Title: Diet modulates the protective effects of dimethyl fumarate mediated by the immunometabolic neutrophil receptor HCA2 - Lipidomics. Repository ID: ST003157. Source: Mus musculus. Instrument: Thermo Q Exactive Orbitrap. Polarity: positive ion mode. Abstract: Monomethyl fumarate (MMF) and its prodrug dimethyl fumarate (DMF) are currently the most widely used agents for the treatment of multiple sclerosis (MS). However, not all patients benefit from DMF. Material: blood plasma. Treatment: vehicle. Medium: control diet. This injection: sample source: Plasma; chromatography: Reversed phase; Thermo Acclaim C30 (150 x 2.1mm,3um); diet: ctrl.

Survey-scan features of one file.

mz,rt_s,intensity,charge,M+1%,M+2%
577.517,662,1.8e6,-,-,-
2033.966,662,1.8e6,-,-,-
1989.974,665,1.0e7,1,20,-
1999.472,665,6.7e6,2,137,-
1990.482,665,6.2e6,1,49,-
815.630,665,5.4e6,-,-,-
1596.681,665,4.9e6,-,-,-
599.503,665,4.6e6,-,-,-
629.550,665,4.5e6,-,-,-
2391.762,665,4.1e6,2,223,-
786.741,665,4.0e6,-,-,-
635.542,665,3.8e6,-,-,-
1623.664,665,1.3e6,-,-,-
2383.781,669,1.0e7,1,42,-
2751.589,669,8.2e6,-,-,-
1571.981,669,6.3e6,1,90,-
1572.409,669,5.6e6,1,110,-
2762.580,669,5.6e6,1,123,-
2753.100,669,4.5e6,-,-,-
1573.026,669,4.3e6,-,-,-
787.485,669,3.6e6,-,-,-
798.089,669,3.3e6,-,-,-
393.043,669,3.0e6,2,41,-
393.293,669,2.9e6,-,-,-
2378.774,669,2.5e6,-,-,-
1984.965,669,2.3e6,1,58,-
269.847,669,1.4e6,-,-,-
2369.273,672,9.4e6,2,210,-
1583.184,672,9.3e6,2,161,-
1964.991,672,7.6e6,2,258,-
1975.977,672,7.5e6,2,210,-
2763.075,672,6.3e6,1,75,-
786.461,672,5.3e6,-,-,-
2773.074,672,5.1e6,2,174,-
786.784,672,3.0e6,-,-,-
1203.891,672,2.3e6,-,-,-
264.527,672,2.1e6,-,-,-
264.639,672,1.7e6,-,-,-
2367.271,672,1.7e6,1,127,-
264.583,672,1.7e6,-,-,-
264.471,672,1.1e6,-,-,-
269.918,672,1.0e6,-,-,-
264.694,672,8.7e5,-,-,-
1986.969,675,1.1e7,2,184,-
1190.391,675,6.4e6,2,155,-
1604.197,675,3.7e6,1,102,64
786.354,675,3.1e6,-,-,-
2367.758,675,2.4e6,1,202,-
2643.972,675,2.4e6,-,-,-
1979.969,678,3.4e6,-,-,-
2374.760,678,2.8e6,-,-,-
2021.470,678,2.7e6,2,136,-
2776.552,678,2.5e6,-,-,-
2022.961,678,2.4e6,-,-,-
1574.665,678,1.9e6,-,-,-
1201.381,680,1.1e7,2,157,-
1576.127,680,7.2e6,1,113,87
1586.157,680,5.4e6,-,-,-
2385.718,680,3.7e6,-,-,-
637.554,680,3.5e6,1,48,-
1597.646,680,2.9e6,-,-,-
2023.461,680,1.9e6,-,-,-
1213.376,680,1.6e6,2,142,-
790.533,684,3.8e6,1,53,-
1662.162,684,3.6e6,1,113,55
1599.111,684,3.4e6,1,44,-
605.551,684,3.3e6,1,57,-
1235.375,684,2.3e6,2,183,-
794.569,684,1.8e6,1,42,-
1628.171,684,1.7e6,2,174,-
1468.889,684,1.6e6,1,114,-
1644.164,684,1.6e6,-,-,-
853.610,684,1.2e6,-,-,-
840.588,684,1.2e6,-,-,-
1485.915,684,9.8e5,-,-,-
749.505,684,8.9e5,-,-,-
824.557,686,4.0e6,1,51,22
809.085,686,2.5e6,-,-,-
1269.870,686,1.3e6,2,79,-
1731.154,686,8.6e5,-,-,-
1640.129,686,8.6e5,-,-,-
868.545,686,5.4e5,-,-,-
1248.883,686,5.1e5,-,-,-
832.582,690,9.7e6,1,54,-
870.598,690,3.2e6,1,40,-
944.559,690,2.4e6,1,46,-
893.561,690,1.8e6,1,43,-
900.573,690,1.3e6,1,65,-
827.591,690,1.2e6,1,60,-
1012.545,690,1.1e6,-,-,-
991.920,690,9.8e5,-,-,-
611.542,690,7.7e5,-,-,-
910.871,690,5.8e5,-,-,-
954.642,690,3.8e5,-,-,-
745.623,693,3.5e6,1,51,-
866.541,693,1.2e6,-,-,-
780.552,693,1.1e6,1,55,-
807.574,693,1.0e6,-,-,-
771.643,693,9.1e5,-,-,-
870.663,693,8.3e5,-,-,-
